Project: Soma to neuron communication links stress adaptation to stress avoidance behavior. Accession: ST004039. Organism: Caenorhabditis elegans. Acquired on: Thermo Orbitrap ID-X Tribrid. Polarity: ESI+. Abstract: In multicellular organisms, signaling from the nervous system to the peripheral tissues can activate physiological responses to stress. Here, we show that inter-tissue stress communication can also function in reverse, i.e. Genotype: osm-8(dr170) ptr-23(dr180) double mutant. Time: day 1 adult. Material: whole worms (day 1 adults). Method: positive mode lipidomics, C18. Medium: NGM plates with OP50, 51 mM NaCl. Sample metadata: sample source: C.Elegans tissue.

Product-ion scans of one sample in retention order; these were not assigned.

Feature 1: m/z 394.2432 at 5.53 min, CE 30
large | 69.0051 / 89.0589 / 139.0527 / 149.0245 / 150.0269 / 151.0300 / 156.8918 / 195.1240

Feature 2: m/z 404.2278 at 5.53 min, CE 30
large | 74.0963 / 88.1120 / 161.1783 / 232.2407 / 390.2972

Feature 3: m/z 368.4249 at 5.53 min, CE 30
large | 69.6410 / 105.5700 / 113.1171 / 145.1229 / 161.6832 / 368.4228

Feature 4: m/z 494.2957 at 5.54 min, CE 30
large | 59.0603 / 99.0438 / 102.1275 / 141.9164 / 228.8526

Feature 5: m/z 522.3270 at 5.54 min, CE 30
large | 75.9990 / 88.1119 / 94.9096 / 447.3049

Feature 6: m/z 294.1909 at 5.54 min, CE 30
large | 66.8319 / 78.3188 / 115.2287 / 118.7602 / 126.4365 / 160.1592

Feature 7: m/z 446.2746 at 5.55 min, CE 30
large | 59.0603 / 88.1122 / 102.1278 / 111.1502

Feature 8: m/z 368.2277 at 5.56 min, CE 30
large | 65.8812 / 88.1126 / 186.8395 / 230.9084 / 298.2617

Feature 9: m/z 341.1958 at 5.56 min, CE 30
large | 52.2841 / 95.9080 / 97.0649

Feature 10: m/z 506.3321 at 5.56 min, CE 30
large | 59.0604 / 88.1120 / 102.9389 / 173.1172 / 182.7809

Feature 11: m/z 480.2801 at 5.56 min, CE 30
large | 78.6904 / 88.1119 / 131.7549 / 153.4556 / 166.8065 / 178.5890 / 272.3552 / 402.7176

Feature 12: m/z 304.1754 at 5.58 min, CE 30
large | 88.3097 / 91.7895

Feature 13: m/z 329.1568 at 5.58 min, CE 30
large | 59.0605 / 77.0740 / 122.8726 / 176.1251 / 329.1547

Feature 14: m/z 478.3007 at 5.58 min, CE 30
large | 88.1119
small | 97.0648 / 104.9993 / 311.2964

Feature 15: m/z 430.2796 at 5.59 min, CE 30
large | 59.0608 / 60.0807 / 88.1121 / 274.1077 / 369.3358

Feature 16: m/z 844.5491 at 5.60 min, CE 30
large | 184.0731
small | 124.9999 / 185.0771 / 661.4800

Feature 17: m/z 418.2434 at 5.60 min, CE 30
large | 88.1120 / 97.0654 / 177.8613 / 258.9699

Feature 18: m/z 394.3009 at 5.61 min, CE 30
large | 394.3011
small | 71.2399 / 177.6959 / 299.7879

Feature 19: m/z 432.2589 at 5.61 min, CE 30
large | 59.0604 / 88.1121 / 97.0649 / 113.0598 / 119.0849 / 159.0650 / 355.2845

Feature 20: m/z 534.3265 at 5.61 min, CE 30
large | 59.0604 / 71.0928 / 88.1121 / 97.0644 / 162.0374

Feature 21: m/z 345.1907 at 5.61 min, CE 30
large | 82.8727 / 123.0405 / 197.0776 / 310.2666 / 321.0179

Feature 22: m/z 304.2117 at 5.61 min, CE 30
large | 90.2288 / 98.3677 / 150.0941 / 158.0843 / 160.7564

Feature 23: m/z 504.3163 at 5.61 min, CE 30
large | 59.0602 / 65.0006 / 88.1123 / 229.1381 / 330.1094 / 376.3381

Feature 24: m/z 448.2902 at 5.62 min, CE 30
large | 50.7873 / 59.0604 / 59.4729 / 63.6406 / 73.3085 / 88.1120 / 163.2596 / 194.7157 / 283.4069

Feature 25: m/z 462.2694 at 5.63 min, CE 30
large | 50.0369 / 88.1122 / 97.0641 / 102.1273

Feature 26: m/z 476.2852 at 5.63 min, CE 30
large | 58.2266 / 59.0603 / 88.1121 / 127.0092 / 242.6656

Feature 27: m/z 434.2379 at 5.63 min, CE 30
large | 59.0603 / 66.9302 / 88.1121 / 101.0600 / 131.0693

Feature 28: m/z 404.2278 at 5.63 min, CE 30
large | 59.0601 / 88.1120 / 99.0436 / 102.1277 / 135.1479 / 204.7930 / 230.2932

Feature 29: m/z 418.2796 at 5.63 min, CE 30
large | 59.0603 / 74.0961 / 88.1116 / 97.1211 / 103.9137 / 149.9254 / 293.7585

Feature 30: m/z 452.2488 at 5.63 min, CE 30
large | 88.1125 / 97.0650 / 99.0440 / 133.0860 / 306.2254 / 436.0406

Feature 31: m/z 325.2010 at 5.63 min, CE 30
large | 62.9642 / 112.9985 / 113.0092 / 123.0812 / 169.0862

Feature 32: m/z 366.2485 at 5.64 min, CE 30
large | 66.3664 / 85.5742 / 192.8242

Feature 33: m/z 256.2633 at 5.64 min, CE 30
large | 107.9420 / 111.0434 / 165.8159 / 256.2631

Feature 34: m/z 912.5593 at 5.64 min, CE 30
large | 328.2634
small | 184.0741 / 193.0016 / 329.2690

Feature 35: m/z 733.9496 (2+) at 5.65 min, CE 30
large | 166.1591 / 184.0731 / 202.1076 / 216.1228 / 298.2018 / 367.2581 / 467.3134 / 715.9612 / 716.4619 / 716.9620 / 733.9570 / 850.5408 / 1265.7771 / 1266.7671
small | 284.1851 / 485.2904 / 574.3715 / 1134.7281

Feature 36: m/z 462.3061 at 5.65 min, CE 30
large | 84.7600 / 88.1123 / 99.0436 / 102.1273 / 157.6660 / 176.6652

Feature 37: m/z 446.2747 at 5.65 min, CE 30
large | 88.1118 / 97.0645 / 97.1004 / 214.0187

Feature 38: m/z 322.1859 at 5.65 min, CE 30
large | 52.6327 / 74.4503 / 237.0243 / 254.9741

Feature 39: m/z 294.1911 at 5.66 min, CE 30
large | 51.0875 / 94.1077 / 149.5478 / 166.4749 / 185.9514

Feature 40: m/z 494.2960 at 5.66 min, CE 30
large | 102.1272 / 250.3003 / 288.3160 / 293.8159 / 464.5607

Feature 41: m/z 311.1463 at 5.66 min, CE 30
large | 86.8831 / 95.0845 / 109.1010 / 166.8451 / 170.8946 / 200.1954 / 229.8256 / 311.1479

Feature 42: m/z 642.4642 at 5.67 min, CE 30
large | 502.3449 / 542.3751 / 642.4644
small | 92.0008 / 107.0289 / 184.0741 / 209.2484 / 244.2412 / 281.1360 / 446.2808 / 503.3447 / 543.3832 / 568.3893

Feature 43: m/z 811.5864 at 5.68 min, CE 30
large | 184.0730 / 462.2657
small | 133.0146 / 133.9319 / 148.0260 / 185.0766 / 319.2434 / 337.2507

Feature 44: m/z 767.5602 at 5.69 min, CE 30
large | 126.0223 / 184.0733 / 201.1641 / 208.0646 / 339.2694 / 464.2819
small | 95.0340 / 185.0770 / 215.1806 / 492.2805

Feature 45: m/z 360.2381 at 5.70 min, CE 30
large | 65.8851 / 88.1121 / 124.9864 / 125.0596 / 130.1626 / 360.2329

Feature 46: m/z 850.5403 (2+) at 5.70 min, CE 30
large | 184.0732 / 202.1074 / 266.2479 / 809.5067 / 810.0070 / 850.5462
small | 166.1593 / 185.0771 / 285.1800 / 349.5756 / 485.2820 / 568.3610 / 667.4920 / 708.9578 / 709.4582 / 768.4509 / 791.4835 / 1051.6372

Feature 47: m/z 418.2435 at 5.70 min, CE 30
large | 50.2742 / 86.3349 / 88.1120 / 127.0734 / 158.3356 / 179.1916

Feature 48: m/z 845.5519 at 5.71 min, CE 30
large | 184.0731
small | 185.0767 / 663.4827

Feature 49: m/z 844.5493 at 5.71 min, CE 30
large | 184.0731 / 661.4806
small | 124.9993 / 185.0772 / 785.4705 / 844.5391

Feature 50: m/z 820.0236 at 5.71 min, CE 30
large | 184.0731
small | 86.0963 / 123.1166 / 166.1593 / 185.0762 / 202.1072 / 216.1216 / 284.1866 / 285.1819 / 637.4676 / 801.5435

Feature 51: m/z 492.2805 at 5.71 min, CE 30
large | 56.2583 / 56.7400 / 63.3169 / 63.8737 / 74.0963 / 97.0655 / 102.1277 / 164.5720

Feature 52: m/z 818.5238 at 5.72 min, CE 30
large | 184.0731
small | 86.0965 / 123.1161 / 125.0000 / 166.1593 / 184.1703 / 185.0769 / 202.1081 / 285.1816 / 635.4596 / 677.4785 / 759.4661 / 800.5376 / 801.0375 / 818.5336

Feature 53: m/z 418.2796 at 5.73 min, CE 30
large | 50.9087 / 57.9619 / 59.9772 / 60.9924 / 69.9931 / 88.1121 / 102.1280 / 115.0757 / 407.2077

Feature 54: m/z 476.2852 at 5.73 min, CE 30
large | 56.7100 / 68.4877 / 88.1122 / 90.1622 / 119.2364 / 275.8363

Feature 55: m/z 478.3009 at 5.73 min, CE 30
large | 88.1119
small | 59.0603 / 354.3288 / 386.2077

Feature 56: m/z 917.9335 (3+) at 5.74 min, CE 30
large | 202.1071 / 385.2697 / 617.9008 / 759.4922 / 759.9957 / 817.5396 / 917.9335 / 1284.8230 / 1285.3154
small | 284.1876 / 285.1807 / 302.1971 / 476.3181 / 485.2922 / 1142.7452 / 1143.2484 / 1284.3304 / 1435.9287

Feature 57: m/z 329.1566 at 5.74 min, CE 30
large | 52.7722 / 56.2339 / 65.8160 / 79.5708 / 103.2784 / 253.4665 / 329.1554

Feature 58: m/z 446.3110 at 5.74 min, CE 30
large | 88.1120 / 102.1279 / 177.8921 / 219.0105 / 235.7800

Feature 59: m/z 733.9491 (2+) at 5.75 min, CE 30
large | 166.1591 / 184.0732 / 202.1085 / 216.1230 / 284.1846 / 285.1830 / 325.7229 / 367.2616 / 508.3513 / 608.8962 / 609.4033 / 715.9612 / 716.4631 / 716.9629 / 1265.7714 / 1266.7780
small | 298.2012 / 499.2974

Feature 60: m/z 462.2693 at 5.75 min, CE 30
large | 53.2877 / 68.2016 / 88.1119 / 102.1280 / 133.6913 / 164.2705 / 251.8709

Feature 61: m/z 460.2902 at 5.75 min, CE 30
large | 88.1121 / 102.1278 / 119.0853 / 322.2694 / 327.0984 / 353.1617 / 432.8962

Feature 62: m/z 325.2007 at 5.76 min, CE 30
large | 70.3383 / 79.5349 / 84.3222 / 88.2734 / 93.4050 / 94.0547 / 123.0797 / 127.0074

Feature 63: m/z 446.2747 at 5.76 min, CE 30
large | 52.9887 / 88.1122 / 94.5558 / 102.1274 / 156.4330 / 159.4188 / 187.7115

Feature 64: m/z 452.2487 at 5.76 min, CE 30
large | 89.0598 / 99.0442 / 133.0863 / 228.0438 / 238.9718 / 239.1478 / 307.2579

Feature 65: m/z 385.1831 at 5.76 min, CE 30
large | 59.0601 / 109.0650 / 123.0416 / 264.0754 / 274.7488 / 372.0769

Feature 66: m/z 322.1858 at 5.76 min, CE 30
large | 50.5898 / 59.3317 / 97.0647 / 108.7027

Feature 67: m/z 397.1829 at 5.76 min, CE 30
large | 69.0413 / 74.4983 / 92.6048 / 101.7620 / 116.6387 / 283.9640 / 397.1794

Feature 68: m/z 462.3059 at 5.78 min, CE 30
large | 88.1120 / 191.0423 / 195.1062 / 278.0271

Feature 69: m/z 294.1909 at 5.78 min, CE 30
large | 74.4163 / 88.1418

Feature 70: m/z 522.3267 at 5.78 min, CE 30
large | 88.1121 / 266.2487 / 386.2083 / 468.3143

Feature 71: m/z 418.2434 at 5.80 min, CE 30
large | 74.0963 / 88.1121 / 97.0650 / 97.8713 / 144.0363 / 151.8256 / 237.2518 / 362.1963

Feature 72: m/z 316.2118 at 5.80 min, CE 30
large | 86.9622 / 111.0441 / 158.8151 / 316.2149

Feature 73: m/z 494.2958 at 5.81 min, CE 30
large | 59.0605 / 97.0649 / 101.0594 / 211.8175 / 278.7970 / 330.2000

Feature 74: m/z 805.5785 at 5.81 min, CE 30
large | 184.0732 / 185.0766
small | 86.0963 / 622.4594 / 623.4691
